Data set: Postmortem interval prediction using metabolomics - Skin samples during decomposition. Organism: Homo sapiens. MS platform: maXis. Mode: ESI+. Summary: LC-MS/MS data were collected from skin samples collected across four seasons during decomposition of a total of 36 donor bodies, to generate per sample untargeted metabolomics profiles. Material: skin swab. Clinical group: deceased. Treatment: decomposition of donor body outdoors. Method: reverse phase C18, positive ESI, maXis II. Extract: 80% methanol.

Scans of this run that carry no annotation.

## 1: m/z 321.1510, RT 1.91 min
113.0627 <21>
127.0804 <18>
147.1601 <25>
171.1058 <8>
183.0738 <17>
215.0731 <4>
216.0255 <15>
237.1632 <11>
254.1216 <4>
261.0390 <22>
277.2282 <10>
303.1379 <100>
303.7087 <8>
304.1421 <17>
304.1886 <3>
319.1814 <13>
319.2192 <26>
319.2976 <18>

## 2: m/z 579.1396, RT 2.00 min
127.0381 <20>
139.0394 <28>
163.0396 <33>
181.0476 <19>
203.0306 <15>
233.0431 <15>
247.0620 <31>
257.0351 <19>
261.0747 <24>
267.1272 <14>
267.1605 <20>
271.0541 <16>
275.0539 <31>
283.0637 <22>
287.0169 <14>
287.0539 <51>
289.0719 <100>
290.0797 <22>
291.0847 <48>
301.0735 <28>
315.0618 <15>
337.0957 <45>
338.1056 <27>
365.1292 <18>
366.1382 <28>
409.0812 <28>
410.1130 <14>
427.0995 <59>

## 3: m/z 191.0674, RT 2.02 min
105.0363 <13>
105.0720 <24>
172.1291 <28>
191.0696 <100>

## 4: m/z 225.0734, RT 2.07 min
105.0300 <5>
111.0592 <3>
147.1128 <7>
179.1422 <4>
190.0824 <4>
207.0790 <4>
207.1369 <8>
208.1412 <3>
217.0363 <4>
220.0830 <5>
225.0713 <100>

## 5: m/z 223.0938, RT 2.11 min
110.0474 <55>
145.1444 <28>
161.0637 <67>
161.0829 <72>
187.0858 <67>
189.1325 <41>
202.0455 <100>
207.0976 <47>
207.1292 <62>
211.0248 <47>
215.0206 <62>

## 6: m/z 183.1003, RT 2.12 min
87.9484 <22>
123.0810 <21>
124.0581 <13>
125.0648 <6>
142.9596 <16>
147.0761 <26>
159.9691 <44>
165.0732 <24>
165.0940 <100>
167.1134 <18>
167.9883 <9>
177.9627 <13>

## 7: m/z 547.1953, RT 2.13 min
182.0576 <3>
219.0969 <4>
233.0788 <20>
337.1031 <100>
338.1015 <18>
349.1323 <5>

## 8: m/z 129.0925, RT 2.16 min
83.0842 <16>
93.0728 <22>
111.0341 <21>
111.0775 <35>
129.0932 <100>

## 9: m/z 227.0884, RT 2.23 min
81.0730 <31>
105.0379 <34>
109.1093 <44>
112.0145 <44>
125.0996 <38>
142.9973 <47>
151.0728 <33>
166.0532 <26>
167.0363 <55>
167.0656 <66>
168.1098 <35>
175.0492 <38>
178.0644 <100>
181.1250 <39>
182.0844 <31>
191.0742 <31>
192.1551 <30>
193.0915 <43>
195.0990 <35>
204.9586 <24>
208.0894 <40>
209.0674 <42>
209.1013 <89>
211.0764 <85>
211.0964 <44>

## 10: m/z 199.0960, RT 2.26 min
99.0402 <36>
105.0333 <12>
111.0481 <21>
123.0860 <19>
139.0730 <15>
163.0721 <30>
163.1393 <10>
180.0614 <16>
181.0498 <13>
181.0845 <100>
181.1259 <18>
182.0852 <15>
182.1328 <22>
183.0868 <12>
190.8963 <4>
199.0934 <69>

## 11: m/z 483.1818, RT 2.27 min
115.0332 <4>
134.0633 <3>
150.0475 <3>
167.0871 <3>
181.0407 <3>
193.0142 <3>
215.1144 <4>
229.0141 <3>
233.0784 <4>
239.1279 <4>
240.1167 <3>
243.0838 <3>
251.1231 <10>
257.1180 <5>
261.0165 <4>
281.0869 <5>
283.1311 <7>
301.1297 <3>
303.0779 <10>
337.1108 <8>
349.1200 <5>
357.1681 <4>
380.2113 <3>
406.2693 <3>
423.0869 <3>
480.9340 <4>
481.1605 <89>
483.1855 <100>

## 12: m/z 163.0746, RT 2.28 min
95.0427 <19>
105.0223 <22>
109.1066 <12>
148.9390 <5>
161.0532 <19>
163.0727 <100>

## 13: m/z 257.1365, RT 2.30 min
98.0632 <27>
103.0690 <18>
111.0455 <19>
115.0854 <18>
117.0871 <24>
123.0494 <19>
126.0433 <38>
132.9995 <24>
133.0218 <19>
133.0468 <22>
133.0634 <63>
137.0237 <19>
137.0566 <64>
165.0898 <100>
167.1065 <26>
168.1265 <19>
169.0881 <26>
183.1041 <54>
184.1056 <19>
187.0756 <22>
189.1309 <17>
203.1013 <21>
220.1118 <19>
221.0726 <17>
223.1270 <17>
238.2279 <19>
239.1140 <26>
257.1341 <50>

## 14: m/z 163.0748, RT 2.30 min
105.0347 <100>
107.0784 <27>
135.0805 <38>

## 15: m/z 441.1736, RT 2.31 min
103.0247 <9>
122.9863 <12>
123.0358 <12>
143.8889 <8>
163.0606 <9>
181.0454 <9>
220.0877 <9>
233.0451 <11>
233.0826 <41>
239.0727 <8>
240.0600 <8>
243.0274 <8>
249.1090 <8>
251.1296 <8>
259.0562 <13>
261.1184 <8>
265.1328 <10>
267.0603 <9>
277.0916 <11>
281.1158 <9>
289.0300 <9>
291.0471 <11>
322.1430 <11>
325.1833 <10>
338.0973 <8>
340.1158 <9>
439.1828 <15>
441.1732 <100>

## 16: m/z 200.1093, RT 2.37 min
89.0609 <13>
93.0695 <18>
95.0817 <6>
117.0674 <22>
129.0420 <20>
135.1334 <18>
139.1104 <15>
154.0892 <21>
163.0791 <21>
181.0840 <73>
181.1113 <27>
182.1172 <22>
182.9168 <13>
183.1071 <26>
183.1349 <65>
192.9371 <17>
195.0224 <6>
197.0849 <17>
200.1068 <100>

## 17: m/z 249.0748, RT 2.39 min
105.0390 <8>
107.0455 <6>
121.0109 <8>
149.0970 <9>
152.9878 <2>
168.0488 <4>
173.0526 <4>
189.0505 <8>
191.0313 <10>
191.0700 <5>
196.9808 <9>
207.0490 <6>
208.0638 <7>
213.0950 <9>
219.0731 <4>
223.0877 <8>
229.0338 <6>
230.0935 <6>
231.0594 <8>
231.1110 <6>
232.1049 <6>
244.0616 <8>
245.0927 <4>
249.0755 <100>

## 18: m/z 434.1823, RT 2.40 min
123.0689 <10>
151.0470 <12>
163.0548 <11>
193.0506 <13>
195.0877 <9>
205.0343 <11>
209.0784 <52>
209.1200 <10>
221.1042 <9>
229.1066 <14>
233.0842 <10>
237.1245 <9>
243.0564 <10>
249.0989 <24>
251.1216 <13>
261.0532 <12>
262.1423 <9>
265.0722 <9>
266.9853 <11>
267.1776 <10>
278.1597 <9>
284.1272 <10>
287.0758 <9>
303.0263 <10>
303.0858 <100>
304.0911 <22>
340.1901 <11>
416.2822 <9>

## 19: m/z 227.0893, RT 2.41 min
95.0524 <15>
97.0598 <10>
99.0464 <9>
105.0339 <13>
119.0877 <13>
123.0868 <9>
140.0421 <9>
149.1006 <12>
151.0856 <9>
151.1147 <9>
155.0709 <18>
162.1450 <9>
163.1215 <8>
164.0723 <11>
181.0485 <42>
181.1188 <15>
191.0608 <11>
196.0681 <9>
208.1455 <12>
209.0838 <13>
209.1173 <32>
209.1534 <11>
210.0550 <8>
211.0374 <12>
211.0954 <18>
211.1454 <13>
219.0491 <10>
227.0887 <100>

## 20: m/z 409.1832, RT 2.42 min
98.9740 <6>
106.0247 <5>
124.0384 <4>
141.0503 <6>
149.0678 <6>
163.1102 <5>
193.1297 <6>
200.0584 <4>
209.0823 <9>
221.0823 <4>
223.0912 <11>
236.1307 <4>
241.1279 <4>
246.8314 <6>
256.0827 <4>
261.0615 <5>
267.0447 <6>
267.1101 <5>
268.0315 <6>
268.0797 <14>
270.1137 <4>
276.1336 <4>
290.0224 <4>
372.1730 <4>
391.2126 <5>
402.0438 <4>
407.1829 <48>
409.1796 <100>

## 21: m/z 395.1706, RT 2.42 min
151.0747 <3>
209.0756 <44>
210.0784 <6>
211.0918 <5>
217.0715 <4>
393.1381 <12>
393.2112 <100>

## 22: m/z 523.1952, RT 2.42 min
139.0401 <3>
217.0705 <3>
243.1080 <4>
244.1144 <3>
261.1179 <5>
265.1095 <5>
265.1460 <4>
267.0595 <5>
267.1443 <3>
281.1302 <4>
283.1037 <7>
283.1499 <11>
317.1051 <4>
325.0956 <3>
337.1053 <100>
338.0669 <4>
338.1080 <28>
480.4812 <4>

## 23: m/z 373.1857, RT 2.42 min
89.0578 <30>
133.0874 <41>
146.0514 <30>
149.0607 <54>
169.0829 <29>
175.0793 <26>
175.0934 <26>
177.0320 <46>
177.1136 <64>
178.1166 <30>
195.1145 <48>
196.9880 <35>
204.1050 <45>
221.1355 <50>
222.0735 <35>
229.9906 <26>
233.0788 <25>
234.0952 <26>
265.1320 <31>
270.0825 <25>
271.1613 <30>
283.1760 <49>
289.1582 <29>
337.0910 <25>
356.1445 <40>
371.1534 <52>
371.1792 <61>
371.2142 <100>

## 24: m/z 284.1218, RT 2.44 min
95.0898 <29>
99.0440 <42>
111.0739 <28>
113.0520 <25>
141.0091 <25>
155.1097 <28>
168.0858 <44>
172.0607 <68>
177.0964 <34>
179.0629 <25>
181.1588 <28>
182.1190 <26>
208.1377 <29>
209.1049 <30>
213.1765 <37>
225.1518 <28>
247.2469 <44>
249.1503 <31>
255.0490 <25>
261.0322 <26>
265.1236 <97>
265.1378 <100>
265.2510 <61>
267.0908 <30>
267.1496 <36>
268.1289 <36>
282.1257 <46>
284.1219 <70>

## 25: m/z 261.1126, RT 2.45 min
95.0905 <34>
111.0942 <25>
141.0603 <18>
142.1111 <26>
150.0641 <31>
173.0977 <24>
174.9609 <33>
187.0990 <22>
193.0769 <23>
198.1216 <37>
201.9946 <21>
205.1093 <18>
223.0950 <14>
225.1101 <20>
241.1371 <15>
243.1304 <100>
245.1380 <50>
259.1465 <17>

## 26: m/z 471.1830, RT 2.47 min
123.0240 <14>
139.0407 <10>
165.0598 <13>
167.0673 <14>
181.0537 <11>
182.0532 <11>
201.1072 <11>
207.0358 <10>
227.0544 <12>
232.1452 <14>
233.0825 <17>
234.0808 <25>
235.0904 <11>
237.0708 <12>
243.0046 <10>
243.0851 <50>
261.1090 <63>
263.0725 <10>
265.1431 <15>
270.1227 <10>
283.1360 <28>
337.1092 <13>
348.1477 <14>
362.9190 <10>
372.1034 <10>
384.1981 <12>
469.1475 <10>
471.1802 <100>

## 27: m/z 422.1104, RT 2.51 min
85.0270 <8>
106.0268 <14>
124.0301 <8>
127.0415 <12>
139.0413 <8>
180.9756 <9>
181.0536 <12>
195.0950 <11>
210.0699 <9>
221.0901 <8>
233.0824 <14>
250.0154 <10>
250.0742 <29>
251.0782 <16>
251.1283 <9>
267.1696 <8>
268.0416 <9>
268.0838 <36>
269.0914 <16>
291.0396 <10>
309.1385 <8>
333.0901 <9>
375.1067 <9>
403.1038 <11>
403.1376 <12>
404.0950 <28>
405.0997 <8>
422.1094 <100>

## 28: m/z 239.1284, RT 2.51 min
95.0345 <37>
97.0834 <10>
99.0329 <21>
117.0921 <65>
126.0521 <43>
137.0632 <34>
143.1145 <33>
145.0816 <33>
147.1191 <24>
157.0862 <9>
161.1340 <35>
163.0494 <24>
163.0772 <78>
164.0808 <100>
165.0792 <32>
165.1280 <17>
175.0698 <7>
179.0911 <33>
181.0817 <31>
189.0436 <22>
210.1181 <34>
220.0987 <25>
221.2034 <33>
222.0793 <32>
222.1072 <34>
223.1075 <25>
223.1385 <53>
227.0861 <26>

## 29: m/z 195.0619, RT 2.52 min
105.0361 <77>
105.0718 <100>
111.0487 <18>
139.0407 <51>
139.1405 <15>
148.0817 <12>
149.0942 <29>
157.0973 <30>
165.0541 <40>
178.0437 <48>
179.0039 <31>

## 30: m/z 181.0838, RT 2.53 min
99.0490 <6>
125.0640 <6>
139.0773 <6>
153.9450 <2>
159.9506 <7>
159.9730 <8>
165.0844 <5>
172.8016 <2>
181.0822 <100>

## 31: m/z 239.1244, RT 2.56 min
95.0893 <20>
99.0818 <22>
100.0515 <13>
105.0332 <29>
106.0555 <12>
109.0845 <18>
117.0765 <13>
117.0932 <13>
121.0296 <14>
123.0817 <10>
157.1056 <11>
163.0330 <9>
163.0745 <100>
163.1087 <11>
165.0645 <12>
181.0876 <9>
187.0602 <12>
197.1102 <8>
205.1228 <10>
209.1140 <12>
215.0299 <8>
215.0693 <11>
218.9877 <9>
221.0857 <8>
223.1342 <25>
233.0410 <11>
234.0253 <9>
239.1227 <62>

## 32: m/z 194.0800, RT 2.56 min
105.0552 <27>
105.0728 <100>
148.0255 <26>
148.0708 <23>
188.9216 <16>
194.0785 <55>

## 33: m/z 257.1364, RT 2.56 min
97.0640 <4>
103.8696 <8>
109.0657 <17>
111.0678 <16>
111.0829 <25>
122.1009 <18>
125.0627 <19>
125.0995 <9>
151.1050 <14>
177.0146 <10>
179.0875 <18>
183.1042 <18>
193.1317 <10>
194.1219 <10>
197.1284 <11>
205.0806 <13>
209.1218 <12>
211.1560 <8>
212.1238 <13>
213.0774 <11>
223.0950 <25>
223.1158 <22>
239.1280 <13>
239.1655 <13>
241.1443 <12>
257.1365 <100>

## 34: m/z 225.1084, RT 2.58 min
127.0697 <8>
137.1192 <12>
139.0738 <7>
143.0785 <7>
143.1017 <8>
151.1120 <13>
161.1132 <24>
165.0833 <12>
165.1313 <9>
169.0778 <13>
181.0879 <9>
182.0742 <7>
182.1193 <19>
183.2063 <6>
194.1204 <13>
207.1210 <9>
207.1488 <16>
209.1590 <8>
225.1095 <100>

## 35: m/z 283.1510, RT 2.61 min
95.0876 <5>
101.0581 <4>
105.0308 <4>
109.0953 <5>
139.1052 <4>
141.0246 <4>
150.0993 <4>
153.1277 <8>
157.1260 <4>
180.0996 <4>
181.1651 <6>
188.0811 <5>
199.1569 <4>
201.1322 <4>
207.0578 <4>
221.1111 <5>
221.1313 <4>
223.1212 <5>
249.1547 <4>
265.1383 <18>
265.2016 <4>
265.2475 <15>
266.2592 <5>
267.1525 <4>
267.1841 <4>
281.0841 <4>
281.1313 <32>
283.1494 <100>

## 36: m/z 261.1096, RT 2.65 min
114.0924 <4>
122.0951 <4>
125.0986 <3>
160.1214 <4>
165.0977 <4>
170.9601 <3>
173.0536 <4>
178.0944 <3>
185.1238 <4>
189.0954 <3>
200.0826 <3>
200.1494 <4>
209.0644 <4>
209.1547 <4>
211.0788 <3>
216.0976 <3>
218.0541 <3>
219.0590 <3>
224.1472 <4>
226.1582 <2>
233.0813 <5>
234.0456 <2>
241.1472 <3>
242.1492 <6>
243.1172 <3>
253.0073 <2>
259.2109 <4>
261.1075 <100>

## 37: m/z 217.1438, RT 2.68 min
85.0577 <11>
87.0385 <9>
97.0933 <5>
101.0966 <9>
105.0362 <19>
115.0383 <6>
125.0835 <3>
125.1018 <6>
126.1188 <13>
160.9957 <11>
181.0914 <8>
189.1153 <10>
197.0128 <5>
198.1671 <8>
198.1886 <10>
199.0831 <8>
201.1136 <16>
209.0324 <7>
215.0319 <6>
217.1455 <100>

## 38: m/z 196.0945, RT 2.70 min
93.0768 <21>
106.0574 <16>
160.9993 <16>
163.0740 <17>
177.0324 <11>
179.0783 <12>
179.1027 <28>
196.0972 <100>

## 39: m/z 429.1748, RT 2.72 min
89.0612 <5>
133.0262 <4>
133.0505 <13>
135.0334 <3>
173.0528 <5>
173.0955 <14>
174.0943 <4>
175.0786 <7>
179.0576 <11>
181.0829 <12>
186.0655 <5>
188.1617 <4>
192.1052 <4>
201.0895 <10>
207.1011 <5>
219.1063 <4>
221.1162 <6>
222.1087 <5>
233.1174 <27>
234.0429 <4>
239.0913 <3>
249.1168 <6>
251.0472 <5>
251.1261 <100>
252.1368 <12>
267.1617 <4>
293.0959 <3>
351.2238 <4>

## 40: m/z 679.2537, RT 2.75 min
249.1132 <3>
337.1048 <52>
338.1102 <10>
339.1164 <3>
365.0518 <5>
365.1342 <100>
366.0681 <4>
366.1418 <17>
367.1461 <4>
519.1552 <5>

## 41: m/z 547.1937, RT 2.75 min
207.0342 <3>
233.0755 <14>
249.1015 <4>
251.1261 <4>
265.1415 <4>
307.1361 <4>
337.0298 <7>
337.1042 <100>
337.1548 <3>
338.1094 <15>
365.1336 <4>
401.1572 <4>
545.0733 <4>
545.1431 <5>
545.2004 <19>

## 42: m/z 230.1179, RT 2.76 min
105.0703 <20>
106.0739 <2>
107.0834 <1>
125.0572 <2>
147.1163 <2>
149.1347 <2>
156.0479 <1>
157.0868 <2>
165.0180 <2>
169.0398 <1>
169.1313 <1>
172.1315 <2>
172.1606 <1>
178.9983 <1>
184.1456 <2>
184.1712 <2>
191.0670 <1>
193.0958 <2>
196.9542 <1>
212.1586 <1>
213.1088 <1>
213.1506 <3>
230.1174 <100>

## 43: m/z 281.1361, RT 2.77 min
95.0684 <3>
99.0487 <2>
123.0002 <2>
127.1466 <2>
134.9999 <2>
139.0398 <2>
151.0759 <2>
160.9962 <4>
165.0886 <2>
176.1498 <2>
178.0767 <3>
180.1805 <2>
197.0017 <2>
203.1123 <2>
213.1918 <2>
218.1062 <2>
222.1109 <2>
229.1256 <2>
235.1429 <3>
237.0295 <2>
246.0786 <2>
255.2097 <3>
263.1849 <2>
265.0974 <2>
265.1398 <2>
265.1813 <2>
279.1230 <2>
281.1346 <100>

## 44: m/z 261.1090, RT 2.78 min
99.0463 <4>
111.0862 <5>
125.0675 <5>
127.0778 <4>
127.1063 <3>
139.1140 <4>
160.0940 <5>
177.0847 <5>
179.1021 <5>
181.0882 <3>
181.1329 <4>
187.0227 <4>
205.0894 <5>
207.1016 <5>
207.1472 <3>
215.1348 <4>
225.0916 <7>
225.1510 <4>
227.1338 <7>
227.1680 <10>
239.0463 <4>
242.1479 <4>
243.1241 <9>
244.0867 <6>
244.1056 <5>
245.1755 <4>
255.0218 <4>
261.1107 <100>

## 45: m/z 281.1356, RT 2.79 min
91.0563 <7>
107.0874 <5>
122.0933 <6>
123.0429 <7>
127.0735 <7>
139.0471 <6>
148.0658 <6>
153.1218 <5>
162.0935 <6>
165.0887 <8>
168.0593 <6>
168.9960 <5>
177.0992 <5>
179.0852 <5>
181.0239 <6>
183.1053 <6>
189.0944 <5>
198.1675 <7>
207.0903 <5>
207.1808 <5>
233.1966 <5>
244.1580 <6>
245.0821 <5>
261.1383 <5>
262.1798 <11>
265.1371 <12>
279.1309 <7>
281.1321 <100>

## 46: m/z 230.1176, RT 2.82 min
99.0390 <4>
100.1124 <4>
105.0686 <15>
105.9288 <2>
110.0987 <5>
111.0468 <6>
113.0581 <5>
125.0687 <8>
155.1052 <5>
161.0786 <5>
165.1247 <2>
167.1130 <6>
172.1639 <6>
173.0958 <6>
183.0829 <5>
193.1088 <3>
199.1178 <6>
211.1256 <4>
212.1234 <5>
215.0078 <4>
215.0327 <3>
230.1147 <100>

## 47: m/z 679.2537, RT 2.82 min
337.1051 <40>
338.1064 <8>
365.1359 <100>
366.1357 <17>
367.1906 <4>

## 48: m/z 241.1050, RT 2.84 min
97.0711 <6>
97.1049 <7>
101.0621 <8>
103.0582 <7>
105.0307 <7>
107.0881 <9>
125.0921 <14>
130.1209 <10>
137.1001 <7>
143.0905 <7>
143.1060 <8>
160.9907 <5>
161.0936 <7>
167.1012 <3>
169.1213 <5>
171.0208 <5>
172.0124 <2>
179.1089 <6>
183.0883 <6>
199.0793 <3>
207.0945 <7>
215.0188 <8>
223.0945 <7>
223.1269 <3>
225.1396 <5>
241.1037 <100>

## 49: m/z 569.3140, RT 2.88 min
95.0422 <11>
164.0748 <11>
181.0498 <18>
183.0616 <19>
207.0925 <13>
249.1084 <100>
250.1221 <15>
251.1286 <17>
267.1447 <20>
268.1249 <14>
279.1242 <15>
281.1356 <13>
283.1400 <14>
285.1144 <14>
302.0804 <10>
307.1481 <26>
308.1566 <14>
309.1709 <13>
323.1540 <22>
325.1807 <13>
337.1083 <37>
337.9911 <13>
338.0901 <12>
341.0709 <12>
365.1208 <14>
367.1688 <11>
428.0613 <12>
508.1103 <11>

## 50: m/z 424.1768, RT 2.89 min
122.0973 <8>
151.0126 <4>
151.0415 <9>
153.0378 <4>
167.0401 <6>
167.0702 <14>
170.9903 <4>
180.9837 <7>
181.0484 <8>
181.0788 <6>
185.1166 <11>
193.0474 <4>
207.0653 <7>
218.0664 <4>
227.0888 <6>
261.1071 <7>
262.1189 <4>
263.1156 <4>
265.1447 <11>
301.1230 <4>
303.0109 <9>
303.0827 <100>
304.0938 <9>
305.0852 <5>
355.1554 <4>
405.1707 <6>
407.9491 <4>
422.2162 <5>

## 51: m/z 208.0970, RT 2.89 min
94.0164 <42>
99.0430 <36>
99.0813 <49>
100.0480 <28>
105.0332 <27>
105.0689 <99>
109.0671 <58>
109.1026 <42>
121.0606 <40>
133.0996 <60>
149.0594 <46>
151.1025 <37>
151.1173 <46>
153.0859 <42>
160.9861 <31>
161.1269 <44>
174.0932 <48>
191.1007 <13>
191.1481 <100>
195.0119 <46>
